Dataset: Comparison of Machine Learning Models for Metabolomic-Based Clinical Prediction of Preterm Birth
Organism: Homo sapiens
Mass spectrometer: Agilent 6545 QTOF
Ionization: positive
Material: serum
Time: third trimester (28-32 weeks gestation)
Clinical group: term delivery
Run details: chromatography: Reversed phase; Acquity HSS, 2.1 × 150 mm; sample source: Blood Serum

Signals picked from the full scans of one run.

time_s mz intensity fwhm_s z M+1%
45 145.009 3.6e2 1 - -
45 78.529 3.0e2 2 - -
45 100.024 1.2e3 4 - -
45 84.011 7.3e2 3 - -
45 67.996 2.3e2 2 - -
45 83.015 5.6e2 3 - -
45 68.982 5.0e2 3 - -
45 161.029 3.5e2 2 - -
45 149.953 2.8e2 2 - -
46 86.993 8.5e2 4 - -
46 126.999 6.9e2 4 - -
46 66.019 3.7e2 3 - -
46 74.032 7.8e2 3 - -
46 151.035 6.0e2 4 - -
46 146.081 3.5e2 1 - -
46 130.086 1.1e3 2 - -
47 295.150 9.8e2 2 - -
47 291.155 7.0e2 2 - -
47 471.217 5.1e2 1 - -
47 107.966 3.6e2 12 - -
47 220.934 7.9e2 2 - -
47 156.077 7.7e2 5 - -
47 272.944 5.5e2 2 - -
47 243.940 5.2e2 2 - -
47 310.185 4.1e2 2 - -
47 288.921 8.4e2 2 - -
47 304.894 4.7e2 2 - -
47 212.040 3.6e2 3 - -
47 356.907 3.5e2 2 - -
48 156.042 4.8e2 2 - -
48 540.887 4.6e2 3 - -
48 191.077 1.1e3 3 - -
48 489.102 7.0e2 3 - -
48 472.900 3.4e2 3 - -
48 169.094 2.9e2 2 - -
49 353.129 9.6e2 3 - -
49 608.872 6.3e2 4 - -
49 327.051 5.0e2 2 - -
49 200.040 3.5e2 2 - -
49 355.056 3.3e2 4 - -
49 880.819 3.9e2 3 - -
49 421.116 3.7e2 3 - -
49 710.849 4.4e2 2 - -
49 287.069 4.2e2 2 - -
50 668.868 1.1e3 3 - -
50 676.858 6.9e2 4 - -
50 235.057 3.8e2 2 - -
50 220.085 3.3e2 2 - -
50 736.854 1.3e3 3 - -
50 872.828 8.4e2 3 - -
50 804.842 7.8e2 3 - -
50 744.844 7.2e2 4 - -
50 718.835 7.2e2 3 - -
50 940.815 5.7e2 3 - -
50 948.806 3.6e2 3 - -
50 990.784 2.9e2 1 - -
50 106.951 7.0e2 4 - -
50 786.822 6.9e2 3 - -
50 600.880 6.8e2 3 - -
50 854.810 5.2e2 3 - -
50 812.831 4.3e2 3 - -
50 778.836 4.2e2 2 - -
51 310.912 1.1e3 4 - -
51 514.874 1.0e3 3 - -
51 582.861 9.9e2 3 - -
51 174.938 8.2e2 4 - -
51 650.848 7.8e2 3 - -
51 454.202 7.6e2 1 - -
51 828.807 8.8e2 1 - -
51 896.793 8.1e2 1 - -
51 552.040 4.3e2 2 - -
52 490.868 5.9e2 1 - -
52 558.855 5.9e2 1 - -
52 244.924 4.0e2 4 - -
52 284.909 9.6e2 2 - -
52 422.881 8.8e2 1 - -
52 354.893 8.3e2 2 - -
52 191.040 1.3e3 3 - -
52 232.896 1.2e3 2 - -
52 410.855 1.2e3 1 - -
52 134.019 5.1e2 1 - -
53 208.891 1.1e3 1 - -
53 287.243 8.9e2 1 - -
53 225.034 8.0e2 2 - -
53 164.029 4.6e2 5 - -
53 219.027 1.3e3 7 - -
53 249.107 7.6e2 1 - -
53 96.922 7.1e2 5 - -
53 137.071 6.5e2 2 - -
53 138.906 5.2e2 4 - -
53 340.047 4.2e2 5 - -
54 314.778 9.4e2 4 - -
54 258.817 8.6e2 3 - -
54 60.080 2.9e2 3 - -
54 150.112 1.2e3 5 - -
54 106.086 1.1e3 3 - -
54 189.134 6.2e2 2 - -
54 316.775 6.2e2 3 - -
54 376.927 5.4e2 4 - -
55 383.115 1.3e3 6 - -
55 198.862 1.1e3 4 - -
55 318.969 9.6e2 5 - -
55 231.145 8.6e2 6 - -
55 374.734 6.2e2 3 - -
55 370.740 4.4e2 3 - -
55 494.841 4.3e2 3 - -
55 129.102 4.2e2 7 - -
55 492.844 3.3e2 2 - -
55 82.945 8.1e2 5 - -
55 320.966 6.1e2 5 - -
55 60.055 5.2e2 5 - -
55 378.925 5.1e2 4 - -
55 154.059 6.9e2 3 - -
55 200.858 3.7e2 3 - -
55 214.129 3.0e2 4 - -
55 260.073 3.0e2 4 - -
56 261.012 1.2e3 5 - -
56 205.068 1.0e3 10 - -
56 263.008 4.5e2 5 - -
56 122.081 1.3e3 6 - -
56 169.058 8.4e2 7 - -
56 305.207 6.0e2 3 - -
56 245.075 6.0e2 9 - -
56 365.202 4.5e2 7 - -
56 244.079 4.1e2 8 - -
57 275.171 1.1e3 3 - -
57 133.079 8.5e2 9 - -
57 331.110 7.9e2 7 - -
57 247.201 4.9e2 2 - -
57 261.181 4.5e2 2 - -
57 238.118 3.8e2 7 - -
57 181.008 2.9e2 2 - -
57 282.097 2.5e2 3 - -
57 300.105 1.3e3 4 - -
57 170.080 1.2e3 8 - -
57 152.069 1.1e3 8 - -
57 304.100 6.7e2 6 - -
57 337.171 4.0e2 7 - -
57 229.119 1.1e3 8 - -
57 309.177 7.2e2 2 - -
57 116.107 5.4e2 3 - -
57 310.072 3.9e2 1 - -
57 228.171 3.4e2 2 - -
58 176.128 1.2e3 4 - -
58 126.055 8.7e2 9 - -
58 100.112 6.4e2 4 - -
58 159.063 6.2e2 9 - -
58 288.105 5.0e2 4 - -
58 943.990 2.3e2 4 - -
58 142.047 1.0e3 4 - -
58 291.068 3.5e2 4 - -
58 96.044 3.4e2 6 - -
58 239.099 2.7e2 2 - -
59 143.117 7.8e2 3 - -
59 306.152 7.1e2 3 - -
59 154.085 5.6e2 5 - -
59 180.100 5.4e2 4 - -
59 270.958 4.9e2 3 - -
59 125.071 4.6e2 3 - -
59 172.133 4.5e2 3 - -
59 345.274 4.2e2 2 - -
59 119.016 3.8e2 12 - -
59 214.142 3.7e2 2 - -
59 298.122 3.7e2 2 - -
59 190.143 3.5e2 2 - -
59 120.091 2.9e2 4 - -
59 208.069 1.3e3 5 - -
59 134.118 8.4e2 7 - -
59 226.118 7.8e2 9 - -
59 208.094 6.3e2 4 - -
59 124.076 5.9e2 3 - -
59 178.086 5.9e2 3 - -
59 218.175 5.8e2 4 - -
59 139.057 5.0e2 9 - -
59 217.155 4.7e2 4 - -
59 301.248 3.9e2 3 - -
59 238.083 3.8e2 2 - -
59 198.113 3.8e2 4 - -
59 461.247 3.7e2 3 - -
59 230.063 3.1e2 4 - -
59 228.085 2.7e2 2 - -
59 311.195 1.0e3 4 - -
59 299.196 9.7e2 4 - -
59 204.123 7.4e2 6 - -
59 234.169 7.2e2 5 - -
59 219.084 7.0e2 5 - -
59 182.080 6.6e2 5 - -
59 157.097 4.3e2 4 - -
59 216.122 4.3e2 7 - -
59 227.102 3.7e2 2 - -
59 177.088 3.5e2 2 - -
59 211.107 3.4e2 3 - -
59 185.099 3.3e2 3 - -
59 108.080 3.2e2 4 - -
59 234.096 3.1e2 4 - -
60 129.066 7.2e2 11 - -
60 172.096 6.0e2 8 - -
60 208.118 4.1e2 5 - -
60 170.118 3.8e2 3 - -
60 248.976 3.3e2 1 - -
